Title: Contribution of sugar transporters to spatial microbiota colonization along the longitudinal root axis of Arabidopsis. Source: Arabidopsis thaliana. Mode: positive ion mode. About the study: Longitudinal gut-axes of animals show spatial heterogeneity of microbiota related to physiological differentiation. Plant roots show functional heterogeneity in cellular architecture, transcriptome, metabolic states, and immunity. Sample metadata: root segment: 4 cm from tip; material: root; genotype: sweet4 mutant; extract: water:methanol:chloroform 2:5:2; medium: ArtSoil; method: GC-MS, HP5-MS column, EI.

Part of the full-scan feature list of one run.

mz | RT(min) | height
382.2 | 15.44 | 1.7e3
211.0 | 15.46 | 3.8e3
243.0 | 15.46 | 2.9e3
340.0 | 15.47 | 1.9e3
197.0 | 15.49 | 2.1e3
479.1 | 15.49 | 1.5e3
135.0 | 15.50 | 4.0e3
480.1 | 15.50 | 1.8e3
479.0 | 15.50 | 1.6e3
411.1 | 15.50 | 2.4e3
230.0 | 15.51 | 1.3e3
161.0 | 15.52 | 3.3e3
116.0 | 15.53 | 6.2e3
101.0 | 15.53 | 3.1e3
361.1 | 15.53 | 1.4e3
286.2 | 15.54 | 1.0e4
160.0 | 15.54 | 1.5e3
218.1 | 15.55 | 6.1e3
204.1 | 15.55 | 5.5e3
307.1 | 15.55 | 5.2e3
229.1 | 15.55 | 2.6e3
278.1 | 15.55 | 1.6e3
333.1 | 15.55 | 1.2e4
103.0 | 15.55 | 9.3e3
189.0 | 15.55 | 5.8e3
129.0 | 15.55 | 4.6e3
277.1 | 15.55 | 4.5e3
191.0 | 15.55 | 4.1e3
359.1 | 15.55 | 3.7e3
433.2 | 15.55 | 3.6e3
219.1 | 15.55 | 3.4e3
435.2 | 15.55 | 3.3e3
157.0 | 15.55 | 3.0e3
143.0 | 15.55 | 2.9e3
331.1 | 15.55 | 2.5e3
434.2 | 15.55 | 1.8e3
190.0 | 15.55 | 1.8e3
245.0 | 15.55 | 1.7e3
345.1 | 15.55 | 1.6e3
291.1 | 15.56 | 1.7e3
270.2 | 15.58 | 3.6e3
221.0 | 15.58 | 6.1e3
281.0 | 15.58 | 2.9e3
295.1 | 15.59 | 2.7e3
140.0 | 15.60 | 3.0e3
106.0 | 15.63 | 2.1e3
85.1 | 15.63 | 8.9e3
99.0 | 15.63 | 8.6e3
173.1 | 15.63 | 6.3e3
101.0 | 15.63 | 6.0e3
121.1 | 15.63 | 5.1e3
96.1 | 15.63 | 4.3e3
230.1 | 15.63 | 4.0e3
125.1 | 15.63 | 3.9e3
68.0 | 15.63 | 3.8e3
113.0 | 15.63 | 3.0e3
216.1 | 15.63 | 2.6e3
110.1 | 15.63 | 2.3e3
219.1 | 15.63 | 1.9e3
167.1 | 15.63 | 1.8e3
102.0 | 15.63 | 1.6e3
142.0 | 15.63 | 1.5e3
210.1 | 15.63 | 1.4e3
105.0 | 15.63 | 1.2e4
71.1 | 15.63 | 1.2e4
72.1 | 15.63 | 1.2e4
84.1 | 15.63 | 1.2e4
61.0 | 15.63 | 1.1e4
89.0 | 15.63 | 9.7e3
299.2 | 15.63 | 9.5e3
109.1 | 15.63 | 9.2e3
188.1 | 15.63 | 8.5e3
215.1 | 15.63 | 8.1e3
227.1 | 15.63 | 8.0e3
112.1 | 15.63 | 7.4e3
70.1 | 15.63 | 7.3e3
241.1 | 15.63 | 6.2e3
213.1 | 15.63 | 6.1e3
93.0 | 15.63 | 6.1e3
157.1 | 15.63 | 6.1e3
199.1 | 15.63 | 5.7e3
135.1 | 15.63 | 5.7e3
283.2 | 15.63 | 5.4e3
115.0 | 15.63 | 4.8e3
195.1 | 15.63 | 4.8e3
126.0 | 15.63 | 4.7e3
82.1 | 15.63 | 4.6e3
107.0 | 15.63 | 4.4e3
327.3 | 15.63 | 4.3e3
154.1 | 15.63 | 4.3e3
91.0 | 15.63 | 4.1e3
86.0 | 15.63 | 3.9e3
255.1 | 15.63 | 3.8e3
182.1 | 15.63 | 3.0e3
189.0 | 15.63 | 2.8e3
209.1 | 15.63 | 2.5e3
168.1 | 15.63 | 2.3e3
88.0 | 15.63 | 2.2e3
80.0 | 15.63 | 1.9e3
231.1 | 15.63 | 1.8e3
200.0 | 15.63 | 1.7e3
181.1 | 15.63 | 1.7e3
196.1 | 15.63 | 1.6e3
163.0 | 15.63 | 1.6e3
239.1 | 15.63 | 1.5e3
94.1 | 15.63 | 1.5e3
177.0 | 15.63 | 1.3e3
152.0 | 15.63 | 1.3e3
158.1 | 15.63 | 1.3e3
174.1 | 15.64 | 4.1e3
123.1 | 15.64 | 4.0e3
361.1 | 15.64 | 3.8e3
87.0 | 15.64 | 3.3e3
311.2 | 15.64 | 3.1e3
139.1 | 15.64 | 2.8e3
153.0 | 15.64 | 2.5e3
155.0 | 15.64 | 2.4e3
137.1 | 15.64 | 2.0e3
90.0 | 15.64 | 1.8e3
169.0 | 15.64 | 1.7e3
141.0 | 15.64 | 1.7e3
362.1 | 15.64 | 1.6e3
169.1 | 15.70 | 3.2e3
282.2 | 15.70 | 8.5e3
238.2 | 15.70 | 4.3e3
333.1 | 15.70 | 4.5e3
205.0 | 15.70 | 3.2e3
306.0 | 15.70 | 1.6e3
155.0 | 15.70 | 1.4e3
292.1 | 15.71 | 3.9e3
307.1 | 15.71 | 1.5e3
305.1 | 15.71 | 3.8e3
319.1 | 15.71 | 2.7e3
318.1 | 15.71 | 1.7e3
320.1 | 15.71 | 1.4e3
201.1 | 15.73 | 2.2e3
234.0 | 15.74 | 5.1e3
264.1 | 15.74 | 3.1e3
206.0 | 15.74 | 2.3e3
220.1 | 15.74 | 1.5e3
204.1 | 15.74 | 5.7e3
143.0 | 15.79 | 1.5e3
140.0 | 15.87 | 1.4e3
221.0 | 15.88 | 8.3e3
339.1 | 15.88 | 3.0e3
128.0 | 15.88 | 1.7e3
156.1 | 15.88 | 2.7e3
354.1 | 15.88 | 2.2e3
155.0 | 15.88 | 1.5e3
104.0 | 15.88 | 1.5e3
333.1 | 15.92 | 2.1e3
101.0 | 15.94 | 2.4e3
173.0 | 15.94 | 1.8e3
189.0 | 15.94 | 8.2e3
100.0 | 15.94 | 5.3e3
374.1 | 15.94 | 2.7e3
359.1 | 15.94 | 2.7e3
116.0 | 15.94 | 2.1e3
190.0 | 15.95 | 2.4e3
188.0 | 15.95 | 1.4e3
244.0 | 15.95 | 1.7e3
130.0 | 16.00 | 2.9e3
129.0 | 16.00 | 6.7e3
227.0 | 16.00 | 4.2e3
202.0 | 16.00 | 2.3e3
84.0 | 16.00 | 2.1e3
158.0 | 16.00 | 1.7e3
213.0 | 16.00 | 1.7e3
89.0 | 16.00 | 1.4e3
233.1 | 16.00 | 2.8e3
257.1 | 16.00 | 2.7e3
186.0 | 16.00 | 2.7e3
232.1 | 16.00 | 1.6e3
101.9 | 16.00 | 1.3e3
188.0 | 16.01 | 1.3e3
437.2 | 16.02 | 1.7e3
171.0 | 16.02 | 2.9e3
155.0 | 16.02 | 1.6e3
187.0 | 16.02 | 8.8e3
299.1 | 16.02 | 1.6e3
220.0 | 16.04 | 1.7e3
218.1 | 16.05 | 1.1e4
308.1 | 16.05 | 3.8e3
146.1 | 16.05 | 2.0e3
309.1 | 16.05 | 1.4e3
219.1 | 16.05 | 3.1e3
273.0 | 16.06 | 1.4e3
323.1 | 16.08 | 1.4e3
277.1 | 16.08 | 1.3e3
322.1 | 16.08 | 3.1e3
307.1 | 16.08 | 2.4e3
262.0 | 16.08 | 1.5e3
249.0 | 16.08 | 1.9e3
103.0 | 16.09 | 7.0e3
320.1 | 16.09 | 1.4e3
205.1 | 16.09 | 6.8e3
305.1 | 16.09 | 2.0e3
157.0 | 16.09 | 1.8e3
229.0 | 16.10 | 1.6e3
306.1 | 16.10 | 1.4e3
319.1 | 16.10 | 4.5e3
331.1 | 16.10 | 2.1e3
206.1 | 16.10 | 1.9e3
231.0 | 16.10 | 1.3e3
204.1 | 16.10 | 9.4e3
169.0 | 16.10 | 3.3e3
221.0 | 16.10 | 2.1e3
220.0 | 16.10 | 1.4e3
332.1 | 16.10 | 1.3e3
191.0 | 16.10 | 3.8e3
271.1 | 16.10 | 3.2e3
243.1 | 16.10 | 3.2e3
203.0 | 16.10 | 1.4e3
143.0 | 16.11 | 1.9e3
85.0 | 16.14 | 3.1e3
327.2 | 16.17 | 1.5e3
321.1 | 16.24 | 3.1e3
143.0 | 16.24 | 1.8e3
103.0 | 16.24 | 6.7e3
367.2 | 16.24 | 5.5e3
292.0 | 16.24 | 1.6e3
133.0 | 16.24 | 8.6e3
129.0 | 16.24 | 7.6e3
432.2 | 16.24 | 7.0e3
320.1 | 16.24 | 6.3e3
291.1 | 16.24 | 4.3e3
205.1 | 16.24 | 4.0e3
441.2 | 16.24 | 3.9e3
456.2 | 16.24 | 3.1e3
507.2 | 16.24 | 2.6e3
189.0 | 16.24 | 2.4e3
433.2 | 16.25 | 5.6e3
393.1 | 16.25 | 3.5e3
434.2 | 16.25 | 2.9e3
293.1 | 16.25 | 2.6e3
206.0 | 16.25 | 1.7e3
190.1 | 16.25 | 1.6e3
243.0 | 16.25 | 1.6e3
177.0 | 16.25 | 1.5e3
230.0 | 16.25 | 1.5e3
268.0 | 16.26 | 1.9e3
145.0 | 16.26 | 1.6e3
325.9 | 16.26 | 1.3e3
341.0 | 16.26 | 1.2e4
415.1 | 16.26 | 8.0e3
401.0 | 16.26 | 5.7e3
326.9 | 16.26 | 5.2e3
431.1 | 16.26 | 3.6e3
416.0 | 16.26 | 3.6e3
399.0 | 16.26 | 2.8e3
417.0 | 16.26 | 2.4e3
296.1 | 16.26 | 2.3e3
369.1 | 16.26 | 2.2e3
279.0 | 16.26 | 1.6e3
475.0 | 16.26 | 1.4e3
400.0 | 16.26 | 1.3e3
429.1 | 16.27 | 1.2e4
503.2 | 16.27 | 6.6e3
295.1 | 16.27 | 6.5e3
267.0 | 16.27 | 5.0e3
324.9 | 16.27 | 3.3e3
460.9 | 16.27 | 2.8e3
535.0 | 16.27 | 2.1e3
577.1 | 16.27 | 1.8e3
338.9 | 16.27 | 1.8e3
489.1 | 16.27 | 1.7e3
268.9 | 16.27 | 1.4e3
248.9 | 16.27 | 1.4e3
297.0 | 16.27 | 1.3e3
358.1 | 16.27 | 8.4e3
505.1 | 16.27 | 2.7e3
232.1 | 16.27 | 7.8e3
233.1 | 16.27 | 2.4e3
131.0 | 16.29 | 1.2e4
117.0 | 16.35 | 4.6e3
132.0 | 16.36 | 2.9e3
129.0 | 16.36 | 2.4e3
145.0 | 16.36 | 2.1e3
327.2 | 16.36 | 4.6e3
99.0 | 16.38 | 1.3e3
361.1 | 16.41 | 1.6e3
205.1 | 16.44 | 7.4e3
262.1 | 16.44 | 1.7e3
218.0 | 16.44 | 1.5e3
229.0 | 16.44 | 1.5e3
83.0 | 16.44 | 1.5e3
327.3 | 16.44 | 8.9e3
217.1 | 16.44 | 5.5e3
103.0 | 16.44 | 4.7e3
157.0 | 16.44 | 2.2e3
204.0 | 16.44 | 1.7e3
88.9 | 16.44 | 1.4e3
97.0 | 16.44 | 1.7e3
290.1 | 16.48 | 2.1e3
316.1 | 16.50 | 2.3e3
111.0 | 16.59 | 1.5e3
143.0 | 16.59 | 1.3e3
157.1 | 16.59 | 6.2e3
229.1 | 16.59 | 1.8e3
83.0 | 16.59 | 1.6e3
155.1 | 16.60 | 3.0e3
97.0 | 16.60 | 2.3e3
139.1 | 16.60 | 2.5e3
319.1 | 16.64 | 4.8e3
205.1 | 16.64 | 3.1e3
320.1 | 16.65 | 1.8e3
369.1 | 16.68 | 1.3e3
221.0 | 16.68 | 4.2e3
295.0 | 16.68 | 1.9e3
113.0 | 16.69 | 1.5e3
97.0 | 16.69 | 3.9e3
83.0 | 16.69 | 3.2e3
247.1 | 16.69 | 1.6e3
143.0 | 16.69 | 1.5e3
157.1 | 16.70 | 8.3e3
126.0 | 16.70 | 6.1e3
139.1 | 16.70 | 5.0e3
155.1 | 16.70 | 3.9e3
229.1 | 16.70 | 3.0e3
125.0 | 16.70 | 1.6e3
231.1 | 16.70 | 1.5e3
108.0 | 16.70 | 1.4e3
213.1 | 16.70 | 1.4e3
201.1 | 16.70 | 1.3e3
111.1 | 16.70 | 2.4e3
218.0 | 16.75 | 1.6e3
221.0 | 16.78 | 1.8e3
68.0 | 16.86 | 3.3e3
139.1 | 16.86 | 2.7e3
124.1 | 16.86 | 2.1e3
81.1 | 16.86 | 9.3e3
67.1 | 16.86 | 8.5e3
157.1 | 16.86 | 7.1e3
262.2 | 16.86 | 6.8e3
150.1 | 16.86 | 5.8e3
109.1 | 16.86 | 4.9e3
82.1 | 16.86 | 4.8e3
97.1 | 16.86 | 4.7e3
83.1 | 16.86 | 4.1e3
121.1 | 16.86 | 3.9e3
110.1 | 16.86 | 3.7e3
155.0 | 16.86 | 3.7e3
178.1 | 16.86 | 3.3e3
229.1 | 16.86 | 3.3e3
136.1 | 16.86 | 2.9e3
220.2 | 16.86 | 2.7e3
111.1 | 16.86 | 2.5e3
137.0 | 16.86 | 1.9e3
231.0 | 16.86 | 1.4e3
187.0 | 16.86 | 1.4e3
179.0 | 16.86 | 1.4e3
96.0 | 16.87 | 5.7e3
94.0 | 16.87 | 3.7e3
123.1 | 16.87 | 2.7e3
164.1 | 16.87 | 2.2e3
122.0 | 16.87 | 2.0e3
118.0 | 16.87 | 1.9e3
138.0 | 16.87 | 1.7e3
177.0 | 16.87 | 1.6e3
201.1 | 16.87 | 1.4e3
132.0 | 16.89 | 3.6e3
98.1 | 16.89 | 3.3e3
199.0 | 16.89 | 2.8e3
339.2 | 16.89 | 1.1e4
129.0 | 16.89 | 9.0e3
145.0 | 16.89 | 5.5e3
84.0 | 16.89 | 2.9e3
264.2 | 16.89 | 2.6e3
222.2 | 16.89 | 2.4e3
180.1 | 16.89 | 1.6e3
185.0 | 16.90 | 1.9e3
99.0 | 16.90 | 1.4e3
169.0 | 16.90 | 1.5e3
243.1 | 16.90 | 1.4e3
257.0 | 16.90 | 1.3e3
262.2 | 16.91 | 2.0e3
160.1 | 16.91 | 2.2e3
92.0 | 16.91 | 1.3e3
337.2 | 16.91 | 2.5e3
146.0 | 16.91 | 1.8e3
120.0 | 16.91 | 1.5e3
93.0 | 16.92 | 7.2e3
108.1 | 16.92 | 6.9e3
80.1 | 16.92 | 5.4e3
121.0 | 16.92 | 4.9e3
94.1 | 16.92 | 4.6e3
122.1 | 16.92 | 3.8e3
119.0 | 16.92 | 3.1e3
105.0 | 16.92 | 3.0e3
136.1 | 16.92 | 2.8e3
130.0 | 16.92 | 2.6e3
116.0 | 16.92 | 2.0e3
177.0 | 16.92 | 1.4e3
95.1 | 16.92 | 8.7e3
107.0 | 16.92 | 5.0e3
135.1 | 16.92 | 4.9e3
335.2 | 16.92 | 4.9e3
91.0 | 16.92 | 4.5e3
173.1 | 16.92 | 2.8e3
163.0 | 16.92 | 2.2e3
